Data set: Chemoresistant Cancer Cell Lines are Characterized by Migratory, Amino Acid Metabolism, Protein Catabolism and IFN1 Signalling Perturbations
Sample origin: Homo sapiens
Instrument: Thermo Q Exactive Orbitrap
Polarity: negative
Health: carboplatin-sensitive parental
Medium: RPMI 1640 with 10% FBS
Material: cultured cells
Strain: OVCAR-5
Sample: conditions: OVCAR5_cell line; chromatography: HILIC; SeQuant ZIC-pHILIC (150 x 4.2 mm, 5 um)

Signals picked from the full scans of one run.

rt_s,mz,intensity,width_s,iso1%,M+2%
916,416.7540,1.0e6,52,-,-
916,132.8717,9.7e5,5,-,-
916,259.9758,8.1e5,11,-,-
916,672.6938,6.5e5,22,-,-
916,181.9293,6.5e5,27,-,-
916,258.9921,6.3e5,8,-,-
916,299.9687,5.4e5,6,-,-
916,503.7324,4.9e5,14,-,-
916,132.9148,4.0e5,5,-,-
917,459.7939,1.0e6,18,-,-
917,247.0390,8.0e5,12,-,-
917,210.9865,4.7e5,5,-,-
917,239.8879,4.2e5,10,-,-
917,298.9841,4.2e5,7,-,-
917,317.9349,4.0e5,6,-,-
917,230.7657,3.3e5,7,-,-
918,90.0275,1.1e6,46,-,-
918,441.7966,1.0e6,21,-,-
918,153.0279,7.8e5,11,-,-
918,134.8759,7.3e5,9,-,-
918,504.7578,4.7e5,15,-,-
918,355.8294,4.5e5,16,-,-
918,236.0302,4.5e5,6,-,-
918,200.8987,4.3e5,12,-,-
919,586.6928,2.0e6,29,-,-
919,464.7607,1.7e6,30,-,-
919,472.7718,1.3e6,27,-,-
919,387.8162,1.3e6,24,-,-
919,506.7535,9.0e5,20,-,-
919,429.8073,7.5e5,12,-,-
919,418.7924,5.1e5,25,-,-
920,242.8783,2.3e6,29,-,-
920,558.7730,1.7e6,20,-,-
920,406.8003,1.3e6,28,-,-
920,354.8018,1.3e6,30,-,-
920,384.8081,1.1e6,27,-,-
920,570.7245,8.6e5,26,-,-
920,415.7964,6.6e5,21,-,-
920,363.8139,6.2e5,25,-,-
920,519.7512,5.9e5,13,-,-
920,134.8830,5.8e5,13,-,-
920,132.8851,5.5e5,11,-,-
920,144.9691,4.4e5,26,-,-
920,325.8508,4.2e5,9,-,-
920,150.9621,3.8e5,8,-,-
920,150.8925,3.3e5,6,-,-
921,300.8369,1.7e6,35,-,-
921,478.7319,1.4e6,40,-,-
921,407.8123,1.4e6,19,-,-
921,566.7290,1.0e6,24,-,-
921,262.8417,8.6e5,36,-,-
921,358.7956,7.9e5,30,-,-
921,572.7343,6.7e5,10,-,-
921,482.7893,6.6e5,20,-,-
921,443.7649,6.1e5,9,-,-
921,394.7896,5.7e5,23,-,-
921,491.7710,5.3e5,8,-,-
921,372.7670,4.9e5,5,-,-
922,508.7715,2.3e6,26,-,-
922,616.7320,1.5e6,22,-,-
922,437.7901,1.1e6,25,-,-
922,584.6958,1.1e6,29,-,-
922,674.6907,9.0e5,11,-,-
922,441.7680,5.9e5,26,-,-
922,414.7855,5.7e5,26,-,-
922,458.7910,5.2e5,25,-,-
922,256.9261,4.1e5,11,-,-
922,505.7306,3.8e5,9,-,-
922,284.8712,3.7e5,20,-,-
923,510.7680,2.5e6,24,-,-
923,411.8191,1.8e6,18,-,-
923,682.7039,1.6e6,17,-,-
923,634.6986,1.6e6,26,-,-
923,680.7064,1.6e6,19,-,-
923,445.7746,1.3e6,26,-,-
923,357.8382,7.8e5,13,-,-
923,408.8106,7.3e5,16,-,-
923,299.8795,7.2e5,8,-,-
923,692.6573,6.1e5,13,-,-
923,788.6650,6.0e5,9,-,-
923,551.7386,6.0e5,21,-,-
923,134.8465,5.0e5,10,-,-
923,542.6825,4.2e5,5,-,-
924,440.7983,2.1e6,22,-,-
924,526.7374,2.0e6,28,30,-
924,136.9143,1.9e6,51,-,-
924,614.7338,1.7e6,22,-,-
924,366.8083,1.5e6,29,-,-
924,356.7987,1.5e6,34,-,-
924,417.7937,1.3e6,26,-,-
924,446.7726,1.2e6,26,-,-
924,383.8093,1.1e6,14,-,-
924,546.7627,9.8e5,12,-,-
924,393.7910,9.4e5,27,-,-
924,489.7724,9.3e5,12,-,-
924,628.6829,9.1e5,23,-,-
924,499.7551,8.6e5,14,-,-
924,488.7712,8.4e5,28,-,-
924,523.7579,8.2e5,14,-,-
924,836.6723,8.1e5,12,-,-
